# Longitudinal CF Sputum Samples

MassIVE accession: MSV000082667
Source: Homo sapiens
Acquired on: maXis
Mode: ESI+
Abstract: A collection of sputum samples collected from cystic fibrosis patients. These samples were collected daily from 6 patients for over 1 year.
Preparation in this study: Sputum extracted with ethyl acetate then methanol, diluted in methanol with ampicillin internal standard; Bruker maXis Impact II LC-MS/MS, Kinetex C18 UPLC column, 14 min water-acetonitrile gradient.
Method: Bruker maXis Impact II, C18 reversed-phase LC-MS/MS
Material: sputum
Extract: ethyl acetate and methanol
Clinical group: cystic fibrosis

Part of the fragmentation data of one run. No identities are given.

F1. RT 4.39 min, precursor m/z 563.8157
312.155 , 100.0;
173.126 , 69.5;
302.171 , 58.8;
397.240 , 56.0;
407.231 , 53.2;
379.233 , 50.6;
351.700 , 43.1;
401.229 , 42.9;
225.120 , 42.0;
197.125 , 40.4;
254.159 , 35.0;
294.146 , 29.2;
449.237 , 29.0;
352.199 , 28.8;
373.231 , 27.5;
408.240 , 27.3;
425.240 , 27.2;
86.092 , 24.9;
384.201 , 21.1;
380.234 , 18.5;
185.092 , 17.2;
284.157 , 17.0

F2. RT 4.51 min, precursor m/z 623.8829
622.029 , 100.0;
187.141 , 33.2;
215.137 , 14.6;
357.175 , 5.9;
302.167 , 4.1;
185.089 , 4.0;
188.142 , 3.8;
86.091 , 3.0;
495.327 , 2.9;
243.133 , 2.7;
199.103 , 2.7;
169.128 , 2.5;
623.876 , 2.5;
132.099 , 2.4;
283.173 , 2.4;
371.191 , 2.4;
337.103 , 2.0;
490.251 , 2.0;
540.014 , 2.0

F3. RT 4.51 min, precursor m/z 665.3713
173.125 , 100.0;
428.286 , 44.4;
201.122 , 36.5;
442.265 , 33.6;
587.318 , 24.8;
591.355 , 23.4;
212.105 , 19.5;
325.188 , 18.7;
488.255 , 16.6;
425.238 , 15.6;
260.196 , 15.0;
429.289 , 13.5;
209.135 , 13.0;
665.377 , 12.4;
136.072 , 11.7;
589.332 , 11.7;
443.274 , 11.3;
375.175 , 10.7;
297.188 , 10.5;
445.227 , 10.5;
288.155 , 9.7;
527.383 , 9.7

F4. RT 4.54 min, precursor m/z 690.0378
215.137 , 100.0;
569.331 , 9.2;
576.285 , 6.4;
216.138 , 6.1;
585.338 , 6.0;
199.179 , 6.0;
634.831 , 5.5;
129.098 , 5.2;
516.252 , 5.2;
586.326 , 5.0;
343.160 , 4.3;
456.249 , 4.3;
227.173 , 4.0;
528.771 , 4.0;
585.307 , 3.8;
612.328 , 3.7;
609.320 , 3.7;
226.113 , 3.6;
470.782 , 3.6;
690.031 , 3.6;
371.229 , 3.6;
669.386 , 3.5

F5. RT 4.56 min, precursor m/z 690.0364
215.136 , 100.0;
216.142 , 22.2;
634.823 , 22.1;
199.179 , 19.9;
635.322 , 17.4;
456.259 , 15.0;
120.074 , 14.2;
585.304 , 13.4;
243.126 , 13.0;
129.098 , 12.5;
635.839 , 12.4;
227.167 , 12.2;
569.340 , 11.8;
186.121 , 11.1;
217.079 , 10.3;
201.119 , 10.2;
688.195 , 9.1;
657.100 , 8.6;
343.161 , 8.5;
437.872 , 8.5;
215.104 , 8.5;
516.257 , 8.3

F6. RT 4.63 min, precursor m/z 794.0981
407.735 , 100.0;
489.267 , 57.1;
645.342 , 54.7;
702.380 , 43.8;
136.071 , 40.0;
408.234 , 38.0;
701.883 , 34.0;
588.799 , 33.6;
783.408 , 33.3;
645.837 , 27.9;
783.920 , 23.3;
606.550 , 22.3;
490.267 , 22.2;
173.122 , 22.0;
702.884 , 21.8;
605.549 , 21.3;
489.761 , 21.1;
86.090 , 20.2;
784.420 , 19.6;
348.188 , 19.2;
631.341 , 18.5;
120.074 , 15.0

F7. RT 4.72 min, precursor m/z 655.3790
442.264 , 100.0;
359.171 , 90.2;
472.255 , 87.4;
571.324 , 82.0;
440.282 , 55.6;
246.090 , 53.9;
212.100 , 53.7;
228.129 , 35.2;
325.187 , 34.8;
526.309 , 33.7;
443.269 , 32.2;
360.184 , 32.0;
444.257 , 31.9;
572.320 , 31.1;
543.331 , 29.3;
622.356 , 26.9;
424.256 , 25.4;
458.254 , 23.5;
473.254 , 22.8;
427.234 , 20.2;
469.253 , 20.1;
104.047 , 19.6

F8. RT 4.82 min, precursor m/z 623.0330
540.006 , 100.0;
623.030 , 92.6;
558.016 , 54.5;
477.982 , 25.1;
393.971 , 25.0;
129.097 , 19.5;
541.036 , 19.3;
422.070 , 18.3;
336.939 , 16.5;
476.000 , 16.4;
385.051 , 16.0;
333.947 , 14.5;
479.003 , 13.6;
413.971 , 13.5;
379.711 , 13.4;
561.655 , 12.8;
252.940 , 12.3;
254.932 , 12.2;
395.984 , 12.2;
558.127 , 12.1;
269.931 , 12.0;
229.917 , 11.8

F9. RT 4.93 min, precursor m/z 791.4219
605.546 , 100.0;
791.419 , 55.1;
606.552 , 21.6;
789.742 , 12.1;
607.538 , 9.3;
658.862 , 9.2;
729.375 , 8.5;
736.874 , 7.9;
233.106 , 7.7;
730.402 , 7.7;
190.115 , 7.5;
678.545 , 7.5;
603.778 , 7.4;
633.543 , 7.4;
269.110 , 6.9;
465.325 , 6.8;
627.835 , 6.8;
759.425 , 6.7;
762.057 , 6.7;
395.190 , 6.7;
154.978 , 6.5;
171.110 , 6.5

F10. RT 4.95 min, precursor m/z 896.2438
703.399 , 100.0;
221.076 , 80.3;
136.069 , 55.9;
645.337 , 31.7;
646.379 , 31.3;
816.475 , 31.3;
702.374 , 28.6;
704.390 , 27.2;
408.746 , 20.5;
868.468 , 18.5;
705.404 , 18.1;
783.905 , 17.9;
201.124 , 17.7;
575.335 , 17.3;
229.113 , 15.4;
601.346 , 14.4;
222.077 , 13.7;
701.875 , 13.6;
693.367 , 13.4;
851.453 , 13.4;
249.158 , 13.2;
215.137 , 13.0

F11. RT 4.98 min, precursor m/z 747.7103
747.706 , 100.0;
246.089 , 64.9;
333.119 , 46.6;
104.048 , 37.7;
605.547 , 26.1;
660.857 , 25.7;
703.371 , 22.0;
741.701 , 21.4;
316.092 , 18.5;
480.190 , 18.1;
229.066 , 17.4;
452.199 , 16.9;
201.063 , 16.4;
660.354 , 13.8;
462.190 , 13.7;
517.308 , 13.6;
741.369 , 12.9;
333.154 , 12.4;
736.402 , 11.6;
665.689 , 11.3;
247.091 , 10.7;
317.104 , 10.5

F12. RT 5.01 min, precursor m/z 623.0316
623.026 , 100.0;
540.007 , 51.0;
477.982 , 40.7;
558.020 , 26.4;
413.981 , 22.8;
475.993 , 16.1;
248.975 , 12.4;
415.966 , 11.5;
457.991 , 11.3;
226.964 , 11.3;
559.023 , 10.9;
395.957 , 9.1;
178.109 , 8.6;
285.111 , 8.6;
246.111 , 8.3;
284.197 , 8.2;
418.131 , 8.1;
293.160 , 7.7;
314.170 , 7.5;
393.965 , 7.4;
548.974 , 7.4;
430.923 , 7.3

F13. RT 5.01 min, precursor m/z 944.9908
579.789 , 100.0;
348.124 , 97.5;
442.245 , 90.7;
751.522 , 87.4;
437.121 , 81.5;
187.143 , 80.7;
215.133 , 80.7;
310.206 , 79.8;
856.766 , 79.8;
432.131 , 75.6;
902.257 , 75.6;
459.246 , 74.0;
636.883 , 74.0;
361.145 , 72.3;
638.354 , 72.3;
729.042 , 72.3;
920.480 , 71.4;
367.140 , 69.7;
758.388 , 69.7;
611.083 , 68.9;
942.081 , 68.1;
138.049 , 64.7

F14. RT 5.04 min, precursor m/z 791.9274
605.549 , 100.0;
606.549 , 54.9;
607.551 , 19.1;
603.530 , 9.8;
604.538 , 9.5;
274.131 , 9.0;
95.082 , 8.9;
639.835 , 8.5;
608.559 , 8.5;
187.103 , 8.1;
706.773 , 7.8;
578.793 , 7.5;
706.382 , 7.2;
789.957 , 6.9;
169.133 , 6.5;
602.527 , 6.5;
685.358 , 6.4;
728.645 , 6.3;
272.156 , 6.1;
363.253 , 6.1;
784.124 , 6.1;
591.343 , 5.8

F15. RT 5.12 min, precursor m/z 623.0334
623.036 , 100.0;
540.003 , 67.5;
558.015 , 29.3;
415.977 , 14.4;
477.982 , 14.0;
353.965 , 12.5;
195.178 , 12.4;
475.998 , 10.7;
392.692 , 10.0;
528.519 , 9.4;
167.116 , 9.2;
204.974 , 9.2;
125.984 , 9.1;
448.958 , 8.8;
393.967 , 8.5;
455.989 , 8.5;
352.946 , 8.0;
452.158 , 8.0;
379.451 , 7.9;
161.002 , 7.5;
310.135 , 7.5;
452.397 , 7.4

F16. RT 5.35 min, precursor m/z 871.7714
871.771 , 100.0;
373.193 , 31.7;
345.189 , 21.0;
203.090 , 17.1;
374.188 , 15.7;
346.197 , 13.6;
504.231 , 11.7;
774.418 , 11.3;
831.438 , 9.2;
260.107 , 8.5;
804.072 , 8.5;
175.086 , 8.2;
416.182 , 6.2;
605.558 , 6.1;
254.936 , 5.9;
261.125 , 5.7;
786.966 , 5.5;
200.143 , 5.4;
704.371 , 5.4;
230.123 , 5.3;
652.828 , 5.3;
618.284 , 5.3

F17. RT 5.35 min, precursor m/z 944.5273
441.372 , 100.0;
423.362 , 75.6;
424.363 , 51.8;
442.378 , 25.1;
203.180 , 24.9;
309.123 , 20.9;
600.403 , 17.1;
141.017 , 14.4;
305.084 , 12.0;
192.070 , 11.5;
599.423 , 11.1;
173.130 , 10.1;
177.160 , 10.1;
617.402 , 9.3;
101.061 , 9.1;
315.273 , 9.0;
812.869 , 8.7;
159.027 , 8.5;
257.198 , 8.4;
599.384 , 8.2;
581.389 , 8.2;
233.183 , 8.1

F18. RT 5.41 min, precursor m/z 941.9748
874.772 , 100.0;
880.448 , 93.1;
814.462 , 86.2;
818.805 , 86.2;
363.186 , 85.4;
686.720 , 84.5;
874.528 , 84.5;
240.131 , 83.6;
330.150 , 79.3;
656.207 , 77.6;
521.536 , 75.0;
626.183 , 74.1;
247.146 , 73.3;
177.112 , 71.5;
844.636 , 71.5;
445.952 , 70.7;
515.783 , 66.4;
283.149 , 65.5;
688.875 , 63.8;
351.165 , 62.1;
822.144 , 62.1;
326.171 , 61.2

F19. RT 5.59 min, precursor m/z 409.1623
190.045 , 100.0;
172.036 , 64.0;
409.160 , 18.9;
336.143 , 14.8;
98.984 , 12.4;
353.151 , 12.1;
289.968 , 9.9;
192.055 , 9.8;
262.913 , 8.5;
191.051 , 8.3;
238.179 , 7.9;
279.059 , 7.9;
208.098 , 7.9;
261.126 , 7.9;
173.040 , 7.4;
157.984 , 7.2;
165.109 , 7.0;
256.106 , 6.8;
275.975 , 6.8;
198.068 , 6.3;
116.043 , 6.2;
406.293 , 6.1

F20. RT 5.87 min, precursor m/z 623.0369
540.006 , 100.0;
393.969 , 32.4;
558.020 , 31.7;
133.085 , 28.4;
413.986 , 21.5;
490.290 , 19.2;
217.115 , 19.0;
511.322 , 19.0;
201.115 , 18.0;
284.077 , 17.8;
477.998 , 17.8;
371.095 , 16.4;
207.074 , 16.2;
351.964 , 15.4;
367.138 , 15.0;
143.995 , 14.5;
310.167 , 14.5;
360.184 , 14.5;
177.028 , 14.4;
455.999 , 13.7;
506.080 , 13.7;
506.953 , 13.6

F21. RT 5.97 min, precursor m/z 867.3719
453.166 , 100.0;
454.169 , 31.0;
455.170 , 13.7;
605.546 , 10.1;
606.554 , 7.6;
201.120 , 7.2;
604.550 , 6.5;
823.845 , 6.3;
771.445 , 6.0;
209.080 , 5.4;
177.107 , 5.2;
153.070 , 5.0;
437.195 , 4.9;
159.088 , 4.7;
535.814 , 4.7;
151.073 , 4.6;
120.077 , 4.5;
157.094 , 4.5;
424.722 , 4.5;
161.116 , 4.4;
133.077 , 4.4;
455.218 , 4.3

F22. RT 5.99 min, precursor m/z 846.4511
437.191 , 100.0;
415.209 , 49.5;
119.083 , 16.5;
135.075 , 15.9;
808.010 , 13.1;
437.244 , 7.2;
416.219 , 7.1;
438.198 , 7.0;
281.136 , 6.1;
153.090 , 5.6;
120.087 , 5.4;
254.114 , 5.4;
544.784 , 5.3;
133.082 , 5.1;
623.030 , 5.1;
177.115 , 4.9;
534.036 , 4.8;
401.207 , 4.3;
398.202 , 4.3;
811.443 , 4.3;
161.116 , 4.2;
453.160 , 4.2

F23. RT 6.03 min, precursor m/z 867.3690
453.166 , 100.0;
454.169 , 38.1;
605.552 , 13.3;
606.553 , 6.8;
545.352 , 6.3;
604.543 , 5.1;
607.549 , 5.0;
455.164 , 4.6;
717.334 , 4.1;
299.251 , 3.6;
215.138 , 3.3;
437.207 , 3.2;
177.112 , 3.1;
115.067 , 3.0;
613.366 , 3.0;
655.026 , 2.9;
159.100 , 2.9;
745.450 , 2.9;
133.080 , 2.8;
215.210 , 2.8;
456.177 , 2.8;
789.071 , 2.8

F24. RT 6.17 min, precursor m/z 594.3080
311.123 , 100.0;
142.934 , 17.0;
312.128 , 13.7;
174.969 , 7.9;
160.945 , 5.2;
302.947 , 3.8;
313.119 , 3.6;
369.142 , 3.6;
144.931 , 3.3;
292.894 , 3.3;
133.084 , 3.3;
312.231 , 3.2;
265.098 , 2.9;
329.139 , 2.9;
176.972 , 2.9;
175.981 , 2.8;
346.122 , 2.8;
256.864 , 2.8;
136.920 , 2.7;
217.098 , 2.5;
305.203 , 2.5;
121.081 , 2.5

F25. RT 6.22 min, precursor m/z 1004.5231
414.166 , 100.0;
283.127 , 77.8;
513.236 , 47.7;
514.240 , 28.4;
867.130 , 25.0;
910.479 , 24.3;
343.198 , 23.1;
267.109 , 21.7;
965.165 , 19.8;
998.526 , 19.8;
136.071 , 19.2;
701.304 , 18.5;
964.848 , 17.5;
396.163 , 16.7;
284.135 , 16.5;
911.140 , 16.0;
866.795 , 15.7;
922.913 , 13.1;
998.854 , 13.0;
104.050 , 12.1;
947.517 , 12.0;
415.163 , 11.7

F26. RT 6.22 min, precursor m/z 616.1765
616.175 , 100.0;
557.165 , 27.2;
311.130 , 7.4;
197.999 , 6.0;
559.173 , 6.0;
498.133 , 5.8;
554.387 , 5.3;
558.162 , 5.0;
374.271 , 4.9;
564.323 , 4.8;
614.400 , 4.7;
264.268 , 4.4;
325.220 , 4.4;
348.883 , 4.3;
87.040 , 4.2;
136.074 , 4.1;
551.750 , 3.9;
614.166 , 3.7;
328.109 , 3.6;
520.181 , 3.6;
542.167 , 3.5;
185.161 , 3.5

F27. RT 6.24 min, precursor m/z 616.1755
616.179 , 100.0;
557.164 , 57.5;
614.182 , 16.1;
558.157 , 12.7;
312.119 , 8.2;
280.987 , 6.0;
232.953 , 5.4;
87.048 , 5.2;
118.099 , 5.2;
555.187 , 5.1;
188.109 , 5.0;
313.069 , 4.9;
321.144 , 4.9;
498.145 , 4.9;
142.064 , 4.7;
288.143 , 4.5;
115.072 , 4.3;
454.239 , 4.3;
465.677 , 4.2;
289.130 , 4.1;
510.857 , 4.1;
287.127 , 4.0

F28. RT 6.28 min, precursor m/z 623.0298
540.006 , 100.0;
623.030 , 90.9;
477.981 , 35.4;
558.019 , 18.2;
121.025 , 17.8;
541.010 , 17.7;
210.094 , 17.4;
466.050 , 16.6;
540.086 , 16.0;
287.946 , 15.7;
271.117 , 15.6;
189.064 , 15.4;
351.937 , 15.3;
415.971 , 15.0;
333.953 , 14.1;
353.968 , 14.1;
142.928 , 13.9;
457.976 , 13.8;
372.791 , 13.6;
475.197 , 13.5;
515.039 , 13.2;
293.167 , 11.9

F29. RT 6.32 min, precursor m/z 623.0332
623.032 , 100.0;
540.006 , 56.7;
477.985 , 21.5;
241.078 , 20.7;
203.173 , 18.8;
317.204 , 17.0;
455.988 , 15.8;
263.121 , 15.6;
393.975 , 15.4;
436.026 , 15.0;
478.985 , 15.0;
104.996 , 14.8;
274.929 , 14.8;
520.724 , 14.8;
482.168 , 14.4;
365.301 , 13.8;
277.110 , 13.3;
166.087 , 13.1;
216.122 , 13.1;
565.300 , 13.1;
136.053 , 13.0;
197.157 , 13.0

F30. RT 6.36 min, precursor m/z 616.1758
616.174 , 100.0;
557.161 , 42.8;
558.166 , 17.6;
614.181 , 7.7;
555.168 , 6.3;
559.168 , 5.4;
498.149 , 3.2;
264.259 , 2.0;
446.043 , 1.7;
473.201 , 1.7;
191.128 , 1.6;
343.101 , 1.5;
477.985 , 1.5;
409.243 , 1.4;
302.015 , 1.4;
134.084 , 1.4;
540.014 , 1.4;
267.113 , 1.3;
141.061 , 1.3;
320.983 , 1.3;
483.265 , 1.3;
489.753 , 1.3

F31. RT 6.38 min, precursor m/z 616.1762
616.175 , 100.0;
557.163 , 26.5;
558.160 , 9.2;
614.179 , 4.8;
555.169 , 1.9;
475.221 , 1.7;
559.174 , 1.3;
558.273 , 1.2;
141.101 , 1.1;
194.990 , 1.1;
558.518 , 1.1;
181.077 , 1.0;
558.230 , 1.0;
361.192 , 1.0;
372.230 , 1.0;
559.558 , 0.9;
333.181 , 0.9;
543.158 , 0.9;
108.083 , 0.9;
254.096 , 0.9;
262.109 , 0.9;
493.119 , 0.9

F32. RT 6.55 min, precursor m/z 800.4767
282.277 , 100.0;
283.281 , 19.9;
184.070 , 12.7;
300.285 , 9.5;
282.323 , 4.0;
714.591 , 2.8;
610.351 , 2.3;
102.061 , 2.1;
175.094 , 2.0

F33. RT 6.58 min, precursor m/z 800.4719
282.277 , 100.0;
184.070 , 34.1;
283.284 , 26.6;
605.547 , 12.6;
177.099 , 10.8;
610.339 , 10.1;
339.288 , 10.1;
459.538 , 10.0;
444.281 , 9.1;
252.266 , 8.8;
664.358 , 8.4;
798.512 , 7.1;
523.167 , 6.9;
683.774 , 6.9;
394.680 , 6.8;
341.301 , 6.7;
111.113 , 6.6;
369.710 , 6.6;
511.148 , 6.6;
371.739 , 6.6;
603.535 , 6.5;
499.196 , 6.3

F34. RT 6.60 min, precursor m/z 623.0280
623.031 , 100.0;
540.003 , 83.1;
455.986 , 24.0;
477.987 , 24.0;
393.978 , 23.1;
541.016 , 19.7;
89.056 , 18.0;
558.026 , 17.4;
351.949 , 17.0;
478.016 , 16.0;
329.970 , 15.7;
593.715 , 14.3;
215.993 , 13.9;
168.002 , 13.1;
133.061 , 13.0;
268.052 , 12.9;
265.244 , 12.5;
204.972 , 12.3;
247.916 , 12.1;
120.081 , 11.8;
392.029 , 11.5;
166.076 , 11.1

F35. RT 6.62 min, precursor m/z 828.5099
184.070 , 100.0;
741.471 , 25.6;
117.092 , 11.8;
546.231 , 11.6;
477.224 , 10.9;
299.296 , 10.8;
684.213 , 10.7;
548.274 , 10.4;
789.928 , 10.3;
212.101 , 10.0;
612.354 , 9.9;
739.441 , 9.8;
475.231 , 9.2;
115.074 , 9.1;
343.140 , 9.0;
223.091 , 8.9;
409.762 , 8.6;
779.372 , 8.5;
185.069 , 8.3;
416.236 , 8.3;
633.570 , 8.3;
510.225 , 8.2

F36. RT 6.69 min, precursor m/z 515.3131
459.247 , 100.0;
104.102 , 29.4;
515.317 , 21.5;
478.325 , 16.1;
460.252 , 11.3;
313.272 , 8.4;
146.979 , 6.7;
240.099 , 3.8;
496.266 , 3.7;
486.779 , 3.5;
86.089 , 3.0;
184.068 , 2.7;
431.200 , 2.5;
475.210 , 2.4;
104.138 , 2.1;
216.976 , 2.1;
371.687 , 2.1

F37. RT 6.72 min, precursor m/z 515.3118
459.246 , 100.0;
104.103 , 30.0;
313.273 , 11.3;
515.312 , 4.9;
460.240 , 4.0;
155.135 , 3.9;
296.079 , 3.9;
478.341 , 3.7;
283.930 , 3.4;
105.105 , 3.3;
146.982 , 3.3;
181.077 , 3.1;
472.307 , 3.0;
283.098 , 3.0;
240.101 , 2.8;
499.208 , 2.8;
125.091 , 2.8;
255.128 , 2.8;
246.982 , 2.7;
357.656 , 2.7;
270.053 , 2.7;
359.144 , 2.7

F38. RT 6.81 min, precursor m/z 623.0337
623.032 , 100.0;
540.008 , 67.8;
477.987 , 61.1;
558.011 , 36.5;
151.086 , 31.7;
413.976 , 26.1;
445.699 , 23.7;
465.382 , 21.2;
420.766 , 20.9;
311.213 , 20.5;
443.168 , 19.6;
115.066 , 19.4;
355.135 , 19.0;
475.212 , 18.8;
171.109 , 18.1;
274.931 , 17.3;
555.177 , 17.1;
455.984 , 16.9;
328.164 , 16.6;
167.933 , 16.4;
333.957 , 15.8;
545.165 , 15.6

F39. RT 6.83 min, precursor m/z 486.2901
313.271 , 100.0;
314.275 , 30.0;
185.074 , 12.1;
155.006 , 11.9;
173.018 , 10.9;
184.070 , 9.3;
484.359 , 8.1;
98.980 , 8.0;
104.101 , 5.1;
483.361 , 5.1;
86.094 , 4.6;
266.281 , 4.1;
109.097 , 4.0;
227.113 , 3.8;
271.103 , 3.3;
257.248 , 3.1;
339.228 , 3.1;
98.088 , 3.1;
450.186 , 3.0;
137.127 , 3.0;
105.111 , 2.9;
99.077 , 2.8

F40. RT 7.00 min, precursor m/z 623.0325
540.008 , 100.0;
283.019 , 90.2;
623.037 , 78.6;
290.922 , 44.3;
477.998 , 42.9;
558.020 , 29.2;
193.116 , 28.2;
475.983 , 27.2;
341.303 , 26.3;
309.110 , 26.0;
386.206 , 25.8;
331.951 , 24.8;
262.890 , 24.4;
266.286 , 23.1;
439.340 , 22.9;
264.993 , 22.7;
228.118 , 22.4;
297.198 , 22.4;
620.329 , 22.4;
387.184 , 21.7;
287.973 , 21.5;
290.947 , 21.2

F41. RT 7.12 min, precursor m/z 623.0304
623.024 , 100.0;
540.006 , 59.4;
541.002 , 35.0;
311.947 , 31.9;
477.981 , 31.1;
184.073 , 25.3;
476.000 , 21.2;
129.100 , 20.6;
370.400 , 19.9;
125.991 , 18.3;
283.014 , 17.9;
455.982 , 17.2;
361.062 , 16.7;
274.935 , 16.5;
339.204 , 16.5;
249.042 , 16.3;
162.108 , 16.0;
572.445 , 15.8;
312.021 , 15.6;
337.987 , 15.1;
442.675 , 15.1;
185.070 , 14.5

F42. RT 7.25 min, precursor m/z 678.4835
184.070 , 100.0;
291.230 , 28.3;
177.110 , 24.7;
185.072 , 13.4;
104.054 , 12.1;
365.140 , 11.6;
662.468 , 10.8;
544.223 , 10.7;
608.383 , 10.2;
292.256 , 10.2;
587.658 , 10.0;
495.231 , 9.9;
195.123 , 9.8;
134.086 , 9.6;
460.240 , 9.6;
89.055 , 9.5;
165.087 , 9.5;
255.114 , 9.3;
458.952 , 9.2;
183.159 , 9.1;
117.049 , 8.9;
85.096 , 8.6

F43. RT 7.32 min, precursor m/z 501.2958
461.263 , 100.0;
341.303 , 23.1;
443.249 , 20.7;
462.270 , 10.4;
459.215 , 5.2;
381.300 , 4.7;
120.961 , 4.3;
194.999 , 3.7;
495.242 , 2.6;
477.220 , 2.5;
95.081 , 2.3;
179.118 , 2.3;
99.042 , 2.3;
449.232 , 2.3;
223.133 , 2.2;
479.254 , 2.0;
364.295 , 2.0

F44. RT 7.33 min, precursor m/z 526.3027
184.070 , 100.0;
341.304 , 20.7;
524.372 , 11.4;
465.235 , 9.3;
104.103 , 6.5;
185.076 , 5.7;
466.234 , 4.4;
124.995 , 3.6;
507.368 , 3.4;
167.977 , 3.2;
506.366 , 2.8;
186.073 , 2.7;
342.305 , 2.5;
354.294 , 2.5

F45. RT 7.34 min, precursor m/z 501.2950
461.261 , 100.0;
443.250 , 19.4;
341.309 , 9.4;
342.306 , 5.8;
179.017 , 5.6;
462.266 , 5.6;
176.988 , 4.4;
120.963 , 4.0;
495.239 , 3.8;
370.204 , 3.7;
327.296 , 3.4;
461.194 , 3.4;
373.159 , 3.3;
421.757 , 3.3;
487.364 , 3.3;
442.674 , 3.2;
198.095 , 3.2;
461.319 , 3.2;
383.989 , 3.0;
481.040 , 2.9;
501.302 , 2.9;
482.109 , 2.9

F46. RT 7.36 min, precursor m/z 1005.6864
524.370 , 100.0;
525.375 , 29.5;
546.348 , 11.9;
184.071 , 6.0;
526.375 , 5.4;
104.101 , 3.6;
524.638 , 3.6;
547.365 , 2.9;
135.106 , 2.4;
756.601 , 2.1;
451.049 , 2.1;
492.290 , 2.1;
548.333 , 2.0

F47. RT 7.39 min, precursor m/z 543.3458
487.275 , 100.0;
104.103 , 41.9;
488.278 , 14.3;
137.099 , 6.1;
543.345 , 6.1;
406.804 , 5.6;
89.055 , 5.5;
481.758 , 5.2;
146.983 , 4.8;
403.238 , 4.5;
271.230 , 4.2;
256.262 , 4.1;
513.803 , 4.1;
443.214 , 3.9;
380.108 , 3.9;
247.198 , 3.7;
504.339 , 3.6;
524.363 , 3.6;
496.288 , 3.5;
321.188 , 3.3;
266.307 , 3.3;
363.354 , 3.2

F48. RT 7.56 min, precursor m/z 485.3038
445.268 , 100.0;
176.987 , 10.9;
342.317 , 10.1;
427.262 , 8.7;
145.991 , 7.4;
195.002 , 7.2;
341.305 , 6.2;
197.077 , 6.2;
482.276 , 6.1;
343.223 , 6.0;
338.209 , 5.8;
120.963 , 5.6;
215.130 , 5.0;
278.883 , 5.0;
414.251 , 4.9;
327.199 , 4.7;
167.142 , 4.6;
294.307 , 4.6;
95.083 , 4.5;
329.197 , 4.5;
105.067 , 4.4;
177.161 , 4.4

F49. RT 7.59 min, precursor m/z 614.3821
264.267 , 100.0;
520.512 , 62.6;
138.052 , 60.4;
204.085 , 29.7;
265.269 , 27.4;
366.140 , 22.9;
186.071 , 21.8;
168.060 , 18.6;
144.063 , 15.3;
502.513 , 14.9;
521.522 , 13.3;
341.306 , 9.6;
496.245 , 9.4;
169.066 , 8.0;
127.103 , 7.8;
606.944 , 7.7;
89.066 , 7.6;
197.077 , 7.3;
266.278 , 7.1;
368.168 , 6.8;
437.241 , 6.8;
187.074 , 6.6

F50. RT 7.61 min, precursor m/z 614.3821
138.051 , 100.0;
264.266 , 93.5;
204.083 , 87.9;
168.063 , 78.8;
186.073 , 40.2;
520.504 , 28.6;
366.135 , 27.8;
490.495 , 17.0;
126.052 , 14.2;
502.488 , 12.8;
265.274 , 11.5;
282.287 , 11.3;
415.262 , 10.3;
521.506 , 9.4;
580.768 , 9.2;
139.058 , 8.5;
252.269 , 8.4;
177.105 , 7.9;
256.267 , 7.9;
297.129 , 7.6;
255.155 , 7.1;
472.360 , 6.9

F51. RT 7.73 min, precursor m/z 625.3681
622.032 , 100.0;
264.270 , 39.6;
623.028 , 27.1;
237.797 , 11.2;
399.173 , 9.5;
181.077 , 9.0;
95.044 , 8.5;
237.147 , 8.5;
240.150 , 8.5;
184.070 , 8.4;
540.017 , 8.3;
616.365 , 8.3;
344.241 , 8.0;
289.132 , 7.7;
168.061 , 7.3;
581.138 , 7.2;
321.240 , 7.1;
393.296 , 6.9;
622.295 , 6.8;
426.299 , 6.7;
591.336 , 6.7;
365.199 , 6.6

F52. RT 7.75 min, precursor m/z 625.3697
622.028 , 100.0;
623.035 , 40.8;
264.263 , 22.6;
616.370 , 18.1;
616.867 , 15.4;
177.111 , 14.8;
274.092 , 11.8;
204.083 , 9.8;
520.505 , 9.1;
366.135 , 8.6;
265.267 , 8.3;
157.116 , 7.1;
97.060 , 6.9;
278.143 , 6.8;
565.310 , 6.8;
199.092 , 6.5;
623.410 , 6.5;
405.921 , 6.4;
242.148 , 6.1;
493.220 , 6.1;
381.157 , 5.9;
467.767 , 5.7

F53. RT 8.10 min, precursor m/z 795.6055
184.070 , 100.0;
606.548 , 53.5;
607.556 , 30.0;
653.554 , 10.4;
185.076 , 9.8;
366.135 , 9.3;
608.569 , 7.9;
605.545 , 7.6;
342.307 , 7.0;
168.062 , 6.6;
264.270 , 5.7;
146.976 , 5.6;
85.096 , 5.3;
126.052 , 5.1;
186.075 , 5.1;
791.625 , 4.7;
173.113 , 4.7;
138.050 , 4.5;
195.002 , 4.3;
603.535 , 4.2;
520.508 , 4.2;
352.271 , 3.9

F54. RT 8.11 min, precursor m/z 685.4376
184.070 , 100.0;
685.438 , 38.0;
124.994 , 7.8;
148.115 , 7.3;
264.263 , 7.0;
186.073 , 6.4;
683.419 , 6.1;
251.090 , 6.0;
237.109 , 5.9;
302.035 , 5.3;
86.092 , 5.2;
255.125 , 5.0;
115.063 , 4.9;
483.794 , 4.9;
624.032 , 4.7;
465.314 , 4.5;
138.048 , 4.4;
603.344 , 4.2;
139.054 , 4.1;
365.133 , 4.1;
629.450 , 4.1;
130.096 , 4.0

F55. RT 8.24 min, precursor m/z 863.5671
603.537 , 100.0;
605.546 , 70.5;
184.073 , 33.3;
604.545 , 32.4;
606.548 , 24.6;
207.994 , 17.0;
264.266 , 14.8;
204.082 , 13.0;
267.265 , 11.3;
520.507 , 10.6;
264.172 , 10.2;
459.363 , 10.0;
157.056 , 8.9;
599.496 , 8.6;
776.593 , 8.6;
247.234 , 8.3;
451.353 , 8.3;
293.165 , 8.0;
606.595 , 7.8;
235.124 , 7.7;
148.060 , 7.7;
791.594 , 7.7

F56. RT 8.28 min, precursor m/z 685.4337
184.073 , 100.0;
685.442 , 20.5;
609.394 , 8.5;
264.270 , 5.6;
230.133 , 5.3;
233.172 , 4.4;
99.077 , 4.2;
335.185 , 4.2;
442.250 , 3.9;
583.356 , 3.9;
395.165 , 3.8;
176.111 , 3.7;
237.100 , 3.7;
343.169 , 3.6;
283.105 , 3.6;
579.341 , 3.6;
648.349 , 3.5;
235.193 , 3.5;
290.298 , 3.2;
637.110 , 3.2;
363.177 , 3.1;
585.315 , 3.1

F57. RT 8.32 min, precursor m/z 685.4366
184.071 , 100.0;
685.434 , 33.4;
175.150 , 4.8;
267.060 , 4.4;
387.732 , 4.4;
109.097 , 3.9;
553.327 , 3.9;
177.107 , 3.8;
359.104 , 3.8;
117.085 , 3.8;
678.224 , 3.7;
241.137 , 3.3;
191.011 , 3.3;
191.093 , 3.2;
209.077 , 3.2;
375.178 , 3.2;
496.267 , 3.2;
265.172 , 3.0;
159.113 , 3.0;
169.108 , 2.9;
219.095 , 2.8;
534.312 , 2.8

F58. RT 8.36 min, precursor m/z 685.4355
353.268 , 100.0;
184.072 , 80.1;
685.436 , 60.1;
354.270 , 14.2;
587.336 , 4.1;
133.083 , 4.1;
341.298 , 4.1;
608.390 , 4.1;
385.176 , 3.8;
352.282 , 3.5;
477.229 , 3.1;
603.444 , 3.1;
198.113 , 3.0;
233.168 , 2.9;
644.310 , 2.9;
291.215 , 2.7;
214.149 , 2.6;
609.388 , 2.5;
327.136 , 2.4;
366.195 , 2.4;
429.256 , 2.4;
552.352 , 2.4

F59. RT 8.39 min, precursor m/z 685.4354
184.071 , 100.0;
685.434 , 81.6;
353.264 , 14.1;
354.264 , 6.0;
321.170 , 5.9;
683.715 , 5.7;
99.077 , 5.0;
603.425 , 5.0;
249.156 , 4.9;
378.336 , 4.7;
491.190 , 4.7;
552.327 , 4.4;
237.107 , 4.3;
339.173 , 4.0;
587.522 , 3.7;
683.384 , 3.3;
497.282 , 3.3;
251.154 , 3.2;
331.248 , 3.2;
336.193 , 3.2;
609.378 , 3.1;
683.446 , 2.9

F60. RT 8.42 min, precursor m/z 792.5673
605.549 , 100.0;
184.071 , 54.8;
606.552 , 53.4;
607.557 , 10.5;
185.073 , 8.0;
603.536 , 7.4;
604.533 , 6.7;
352.284 , 5.5;
339.287 , 4.8;
341.303 , 3.6;
186.075 , 3.1;
267.268 , 2.9;
247.241 , 2.3;
265.251 , 2.3;
135.113 , 2.0
